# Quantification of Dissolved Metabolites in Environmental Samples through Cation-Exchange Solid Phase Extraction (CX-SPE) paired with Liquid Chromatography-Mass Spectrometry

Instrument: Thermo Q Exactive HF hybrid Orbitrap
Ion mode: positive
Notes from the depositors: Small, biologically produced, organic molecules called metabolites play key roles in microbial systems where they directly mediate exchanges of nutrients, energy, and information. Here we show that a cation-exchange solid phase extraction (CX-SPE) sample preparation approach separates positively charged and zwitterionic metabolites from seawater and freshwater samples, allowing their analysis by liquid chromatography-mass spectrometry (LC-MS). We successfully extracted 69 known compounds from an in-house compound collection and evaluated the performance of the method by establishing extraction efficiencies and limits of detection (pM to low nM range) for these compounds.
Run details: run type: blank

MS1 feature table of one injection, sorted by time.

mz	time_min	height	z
466.991	6.87	3.0e4	-
131.163	6.87	2.9e4	-
78.956	6.88	2.3e4	-
89.108	6.90	2.6e4	-
115.123	6.90	1.7e4	-
140.107	6.90	1.5e4	-
182.118	6.93	1.8e4	-
397.398	6.93	1.7e4	-
540.535	6.93	1.5e4	-
105.045	6.95	1.1e5	-
67.030	6.95	1.8e4	-
447.691	6.95	1.6e4	-
150.113	6.96	3.3e4	-
250.941	6.96	2.3e4	-
371.229	6.96	2.2e4	-
368.601	6.96	1.9e4	-
167.118	6.96	1.8e4	-
240.142	6.96	1.5e4	-
430.020	6.98	2.9e4	-
163.087	6.98	2.3e4	-
477.226	6.98	2.2e4	-
448.211	6.98	2.0e4	-
539.227	6.98	1.9e4	-
150.091	6.98	1.8e4	-
94.053	6.98	1.7e4	-
82.053	6.98	1.5e4	-
261.160	6.99	2.7e4	-
237.076	6.99	2.4e4	-
138.055	6.99	2.0e4	-
198.112	6.99	1.9e4	-
137.082	6.99	1.8e4	-
225.123	6.99	1.6e4	-
196.097	6.99	1.5e4	-
126.077	7.01	4.3e4	-
680.995	7.01	2.8e4	-
523.232	7.01	2.0e4	-
179.064	7.01	1.9e4	-
100.051	7.01	1.7e4	-
370.186	7.01	1.6e4	-
140.071	7.03	2.1e4	-
564.259	7.03	2.0e4	-
246.145	7.03	1.9e4	-
185.129	7.03	1.8e4	-
251.985	7.03	1.5e4	-
216.095	7.04	2.9e4	-
154.086	7.04	2.6e4	-
551.211	7.04	2.2e4	-
714.212	7.04	2.0e4	-
208.170	7.04	2.0e4	-
452.321	7.04	1.9e4	-
180.113	7.04	1.9e4	-
616.264	7.04	1.8e4	-
126.077	7.06	3.1e4	-
369.102	7.06	1.9e4	-
121.076	7.06	1.5e4	-
88.022	7.07	1.8e4	-
224.092	7.07	1.7e4	-
243.134	7.07	1.5e4	-
144.102	7.09	8.4e4	-
448.164	7.09	2.3e4	-
165.139	7.09	1.8e4	-
220.169	7.09	1.8e4	-
167.118	7.09	1.5e4	-
297.192	7.10	1.5e4	-
430.020	7.12	2.5e4	-
198.186	7.12	2.4e4	-
399.972	7.12	2.2e4	-
335.159	7.12	2.1e4	-
156.102	7.12	2.0e4	-
352.047	7.12	1.8e4	-
407.050	7.13	2.5e4	-
235.913	7.13	2.2e4	-
61.068	7.15	2.6e4	-
336.326	7.17	1.1e5	-
410.374	7.17	8.5e4	-
288.290	7.17	8.3e4	-
302.305	7.17	5.5e4	-
475.297	7.17	3.2e4	-
318.301	7.17	2.6e4	-
82.945	7.17	1.9e4	-
116.035	7.17	1.9e4	-
397.398	7.17	1.9e4	-
94.053	7.17	1.7e4	-
258.243	7.17	1.6e4	-
105.045	7.18	1.0e5	-
246.243	7.18	4.8e4	-
317.171	7.18	2.0e4	-
181.033	7.20	2.8e4	-
189.020	7.20	2.6e4	-
521.217	7.20	2.4e4	-
406.057	7.20	2.3e4	-
319.055	7.20	1.9e4	-
220.133	7.20	1.8e4	-
158.097	7.21	2.0e4	-
332.139	7.21	1.9e4	-
89.072	7.23	1.2e5	-
178.108	7.23	1.2e5	-
167.093	7.23	1.1e5	-
100.087	7.23	1.1e5	-
142.098	7.23	1.1e5	-
139.098	7.23	1.0e5	-
150.103	7.23	1.0e5	-
117.066	7.23	1.0e5	-
175.098	7.23	1.0e5	-
152.082	7.23	9.8e4	-
202.109	7.23	9.5e4	-
114.067	7.23	9.3e4	-
181.109	7.23	9.2e4	-
139.087	7.23	9.0e4	-
195.123	7.23	8.8e4	-
216.124	7.23	8.2e4	-
177.114	7.23	7.6e4	-
117.103	7.23	7.3e4	-
189.114	7.23	7.2e4	-
153.077	7.23	7.2e4	-
184.108	7.23	7.0e4	-
100.051	7.23	6.9e4	-
204.124	7.23	6.9e4	-
140.118	7.23	6.4e4	-
180.113	7.23	5.7e4	-
299.160	7.23	5.2e4	-
141.102	7.23	5.2e4	-
504.124	7.23	4.8e4	-
246.134	7.23	4.7e4	-
162.103	7.23	4.5e4	-
195.088	7.23	4.4e4	-
275.104	7.23	4.3e4	-
108.056	7.23	4.2e4	-
153.102	7.23	4.1e4	-
100.040	7.23	3.8e4	-
579.688	7.23	3.8e4	-
215.103	7.23	3.8e4	-
160.108	7.23	3.8e4	-
244.118	7.23	3.7e4	-
152.071	7.23	3.6e4	-
371.229	7.23	3.5e4	-
189.066	7.23	3.3e4	-
245.113	7.23	3.3e4	-
113.084	7.23	3.2e4	-
247.166	7.23	3.2e4	-
181.097	7.23	3.1e4	-
155.082	7.23	3.0e4	-
120.081	7.23	3.0e4	-
453.190	7.23	2.9e4	-
164.118	7.23	2.8e4	-
251.223	7.23	2.8e4	-
121.076	7.23	2.8e4	-
84.045	7.23	2.8e4	-
194.129	7.23	2.7e4	-
352.260	7.23	2.6e4	-
580.687	7.23	2.5e4	-
76.076	7.26	5.7e4	-
182.081	7.26	1.7e4	-
61.068	7.28	2.0e4	-
312.040	7.28	1.9e4	-
410.184	7.29	3.2e4	-
422.203	7.29	2.5e4	-
78.956	7.29	2.4e4	-
261.160	7.29	2.1e4	-
136.076	7.29	2.0e4	-
179.118	7.29	2.0e4	-
106.065	7.29	1.9e4	-
394.233	7.29	1.9e4	-
108.081	7.29	1.8e4	-
86.097	7.31	5.3e4	-
137.071	7.32	2.3e4	-
84.081	7.34	3.0e4	-
154.050	7.34	2.6e4	-
369.102	7.34	2.3e4	-
403.234	7.34	2.2e4	-
166.050	7.34	2.0e4	-
503.124	7.35	1.1e5	-
475.143	7.35	4.7e4	-
133.063	7.35	4.2e4	-
245.079	7.35	2.9e4	-
216.095	7.35	2.6e4	-
140.107	7.35	2.3e4	-
245.096	7.35	2.2e4	-
88.022	7.35	1.7e4	-
317.171	7.35	1.6e4	-
421.234	7.35	1.6e4	-
146.081	7.37	5.3e4	-
329.280	7.37	4.2e4	-
474.646	7.37	2.9e4	-
167.082	7.37	2.3e4	-
237.076	7.37	2.1e4	-
714.211	7.37	2.0e4	-
77.039	7.37	1.9e4	-
540.534	7.37	1.8e4	-
657.255	7.38	3.7e4	-
158.118	7.38	3.5e4	-
114.055	7.38	2.8e4	-
217.089	7.38	2.2e4	-
252.940	7.38	2.2e4	-
226.108	7.38	2.0e4	-
94.053	7.38	2.0e4	-
128.071	7.40	7.7e4	-
112.040	7.40	5.7e4	-
98.061	7.40	2.0e4	-
338.160	7.40	1.8e4	-
